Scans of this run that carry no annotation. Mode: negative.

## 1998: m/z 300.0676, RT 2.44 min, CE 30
70.9465, int 41 | 78.9598, int 34 | 96.9603, int 109 | 97.0623, int 35 | 101.1064, int 32 | 138.9713, int 64 | 180.9813, int 41 | 198.9915, int 327 | 202.0553, int 57 | 202.0788, int 999
203.0858, int 482 | 247.2561, int 29 | 253.2526, int 41

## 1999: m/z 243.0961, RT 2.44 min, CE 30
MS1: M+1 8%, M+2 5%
75.0090, int 152 | 117.0197, int 45 | 141.0671, int 34 | 142.0705, int 34 | 159.0344, int 48 | 188.0412, int 916 | 189.0449, int 61 | 197.1908, int 52 | 198.1142, int 106 | 199.1170, int 43
202.0788, int 999 | 202.1020, int 59 | 203.0863, int 505 | 213.0531, int 35 | 243.0956, int 244

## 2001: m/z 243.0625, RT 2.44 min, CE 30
75.0088, int 147 | 117.0194, int 25 | 126.0562, int 37 | 135.9452, int 36 | 141.0668, int 23 | 142.0704, int 34 | 147.0299, int 23 | 151.0514, int 15 | 152.0550, int 18 | 159.0345, int 24
184.9374, int 19 | 188.0414, int 999 | 189.0446, int 66 | 197.1914, int 37 | 198.1134, int 97 | 199.1175, int 35 | 202.0788, int 145 | 203.0863, int 61

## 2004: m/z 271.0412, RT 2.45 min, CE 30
59.0137, int 45 | 75.0086, int 31 | 97.0409, int 52 | 109.9536, int 31 | 201.0693, int 37 | 202.0553, int 57 | 202.0788, int 999 | 203.0858, int 509 | 225.2229, int 126

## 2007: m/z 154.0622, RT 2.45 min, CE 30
45.9934, int 68 | 79.9573, int 48 | 80.9651, int 999

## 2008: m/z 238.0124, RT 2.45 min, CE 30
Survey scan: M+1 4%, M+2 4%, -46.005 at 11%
78.9594, int 39 | 135.9806, int 52 | 152.9967, int 61 | 177.1032, int 33 | 180.9918, int 37 | 192.0073, int 119 | 202.0788, int 999 | 202.9793, int 37 | 203.0864, int 471 | 216.0791, int 29

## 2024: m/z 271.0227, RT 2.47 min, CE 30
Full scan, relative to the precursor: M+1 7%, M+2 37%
75.0092, int 27 | 85.0147, int 25 | 97.0408, int 58 | 110.0363, int 41 | 166.0627, int 29 | 200.0502, int 52 | 201.0700, int 31 | 202.0788, int 999 | 202.1020, int 59 | 203.0864, int 465
225.2232, int 76

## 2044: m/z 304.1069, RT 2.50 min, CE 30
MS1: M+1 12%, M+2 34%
55.9488, int 27 | 72.9436, int 33 | 90.0848, int 26 | 142.9726, int 39 | 162.0349, int 37 | 197.0935, int 34 | 201.0701, int 38 | 202.0788, int 999 | 203.0858, int 434 | 268.1295, int 57

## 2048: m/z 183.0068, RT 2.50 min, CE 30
41.9985, int 132 | 94.9252, int 70 | 112.9612, int 281 | 135.9714, int 107 | 138.0560, int 147 | 139.0762, int 999 | 183.0068, int 110

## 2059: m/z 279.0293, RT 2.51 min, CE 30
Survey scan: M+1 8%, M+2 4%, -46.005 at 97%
80.9650, int 136 | 108.0459, int 48 | 151.0515, int 214 | 152.0357, int 138 | 169.0621, int 317 | 170.0639, int 28 | 197.0570, int 178 | 202.0549, int 67 | 202.0788, int 999 | 203.0861, int 498
220.1273, int 34 | 279.0287, int 40

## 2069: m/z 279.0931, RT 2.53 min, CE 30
80.9652, int 172 | 108.0455, int 32 | 113.0359, int 32 | 133.1057, int 31 | 151.0515, int 213 | 152.0358, int 114 | 169.0620, int 348 | 197.0576, int 179 | 202.0788, int 999 | 203.0862, int 462

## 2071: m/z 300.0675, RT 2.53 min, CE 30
59.0138, int 73 | 70.9460, int 110 | 78.9590, int 147 | 87.0085, int 31 | 87.9725, int 47 | 92.9280, int 34 | 96.9601, int 395 | 99.0083, int 34 | 138.9706, int 251 | 140.9758, int 48
144.0665, int 31 | 180.9815, int 63 | 198.9917, int 999 | 199.9941, int 34 | 202.0788, int 423 | 203.0861, int 187 | 248.9730, int 59 | 253.2532, int 90

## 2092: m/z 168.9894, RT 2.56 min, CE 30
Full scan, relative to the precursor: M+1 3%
41.9986, int 51 | 85.0409, int 30 | 96.9603, int 33 | 98.0249, int 22 | 108.0455, int 35 | 123.0565, int 24 | 124.0404, int 23 | 126.0572, int 18 | 132.8678, int 369 | 134.8654, int 999
151.0521, int 35 | 168.9893, int 79

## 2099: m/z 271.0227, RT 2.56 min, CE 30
86.0553, int 30 | 97.0406, int 75 | 110.0369, int 52 | 147.0239, int 35 | 156.0670, int 46 | 166.0624, int 31 | 200.0503, int 100 | 201.0691, int 29 | 202.0567, int 23 | 202.0788, int 999
203.0868, int 517 | 225.2229, int 75 | 227.0932, int 39

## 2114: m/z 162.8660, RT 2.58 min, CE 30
41.9987, int 67 | 44.9984, int 50 | 51.0388, int 41 | 62.9634, int 44 | 66.0098, int 121 | 91.0553, int 218 | 108.0309, int 50 | 118.9926, int 77 | 120.0319, int 81 | 120.0455, int 43
125.8997, int 999 | 127.8974, int 690 | 135.0423, int 86 | 135.9455, int 53 | 162.8660, int 147

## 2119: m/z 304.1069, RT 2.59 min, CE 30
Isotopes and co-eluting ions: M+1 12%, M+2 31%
180.0785, int 42 | 202.0788, int 999 | 203.0861, int 624 | 268.1311, int 67

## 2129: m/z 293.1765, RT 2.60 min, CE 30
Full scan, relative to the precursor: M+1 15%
96.9603, int 75 | 202.0788, int 999 | 203.0857, int 507 | 220.1464, int 133 | 221.1544, int 375 | 222.1591, int 50 | 236.1049, int 317 | 237.1079, int 39 | 293.1793, int 629

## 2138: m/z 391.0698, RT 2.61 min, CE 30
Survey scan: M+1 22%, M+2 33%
127.9008, int 31 | 138.0808, int 30 | 182.0935, int 32 | 202.0788, int 999 | 203.0860, int 436 | 235.8322, int 27 | 308.1441, int 32

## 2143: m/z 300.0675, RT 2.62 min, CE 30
78.9591, int 36 | 96.9602, int 129 | 138.9714, int 80 | 197.8526, int 31 | 198.9923, int 328 | 202.0788, int 999 | 202.1021, int 59 | 203.0864, int 437

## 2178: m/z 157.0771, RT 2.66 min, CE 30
41.9985, int 127 | 113.0609, int 440 | 129.0562, int 78 | 141.0461, int 128 | 157.0767, int 999

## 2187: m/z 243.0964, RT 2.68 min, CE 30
75.0086, int 46 | 76.8891, int 26 | 87.0273, int 65 | 142.0708, int 30 | 157.0774, int 50 | 181.1599, int 291 | 182.1631, int 46 | 184.9381, int 34 | 188.0416, int 257 | 198.1136, int 73
198.1866, int 39 | 202.0788, int 999 | 203.0863, int 525 | 224.1643, int 132 | 225.1497, int 826 | 226.1527, int 146 | 243.0957, int 74

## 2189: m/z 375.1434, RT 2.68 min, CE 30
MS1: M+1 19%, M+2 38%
78.9595, int 33 | 149.1602, int 24 | 201.0708, int 47 | 202.0553, int 60 | 202.0788, int 999 | 202.1022, int 52 | 203.0859, int 475 | 209.0914, int 33 | 226.9976, int 70 | 296.1604, int 42
340.1735, int 27

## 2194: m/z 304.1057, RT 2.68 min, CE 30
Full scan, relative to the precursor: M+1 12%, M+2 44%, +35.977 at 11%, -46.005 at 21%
61.9029, int 24 | 86.0833, int 22 | 110.9181, int 22 | 113.0361, int 27 | 140.9763, int 27 | 180.0774, int 27 | 202.0788, int 999 | 202.1021, int 49 | 203.0859, int 482 | 268.1312, int 30

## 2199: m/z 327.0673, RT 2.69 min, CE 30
186.2326, int 28 | 198.8991, int 30 | 202.0788, int 999 | 203.0864, int 518

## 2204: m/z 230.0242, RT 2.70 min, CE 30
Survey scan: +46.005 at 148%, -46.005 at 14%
59.0139, int 48 | 68.0040, int 25 | 79.9812, int 109 | 101.0251, int 25 | 123.0566, int 66 | 139.0518, int 35 | 149.0032, int 68 | 166.0629, int 34 | 168.9378, int 27 | 173.1244, int 25
201.0711, int 46 | 202.0788, int 999 | 203.0865, int 439 | 230.0237, int 92

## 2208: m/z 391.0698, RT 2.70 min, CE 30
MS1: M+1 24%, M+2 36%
73.9430, int 27 | 161.8490, int 20 | 202.0788, int 999 | 203.0858, int 462 | 245.9640, int 25 | 250.8527, int 22

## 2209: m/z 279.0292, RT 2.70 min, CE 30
80.9652, int 64 | 126.1578, int 27 | 129.0841, int 24 | 151.0519, int 77 | 152.0351, int 34 | 167.0223, int 24 | 169.0615, int 166 | 197.0579, int 64 | 201.0696, int 35 | 202.0571, int 18
202.0788, int 999 | 202.9810, int 26 | 203.0858, int 484 | 251.9672, int 24

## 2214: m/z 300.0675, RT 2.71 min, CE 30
58.0256, int 32 | 78.9590, int 86 | 87.9730, int 42 | 96.9602, int 127 | 102.0022, int 41 | 138.9713, int 104 | 164.0479, int 40 | 180.9811, int 49 | 198.9914, int 315 | 202.0788, int 999
203.0855, int 510

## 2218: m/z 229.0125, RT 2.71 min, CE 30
59.0142, int 43 | 79.9814, int 91 | 97.0410, int 119 | 100.0129, int 39 | 123.0564, int 40 | 127.0135, int 61 | 166.0632, int 54 | 202.0788, int 999 | 203.0859, int 565

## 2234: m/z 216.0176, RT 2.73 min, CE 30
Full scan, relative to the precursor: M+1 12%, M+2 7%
59.0139, int 49 | 202.0788, int 999 | 202.1020, int 65 | 203.0856, int 456

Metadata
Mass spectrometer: Thermo Orbitrap Exploris 120
This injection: run type: pooled QC; chromatography: HILIC; ACQUITY UPLC BEH Amide (150 x 2.1 mm, 1.7 μm); material: Tumor cells
Study: Comparative Untargeted Metabolomics of TIGAR-Knockout and Control HT29 CL.16E Cells
Repository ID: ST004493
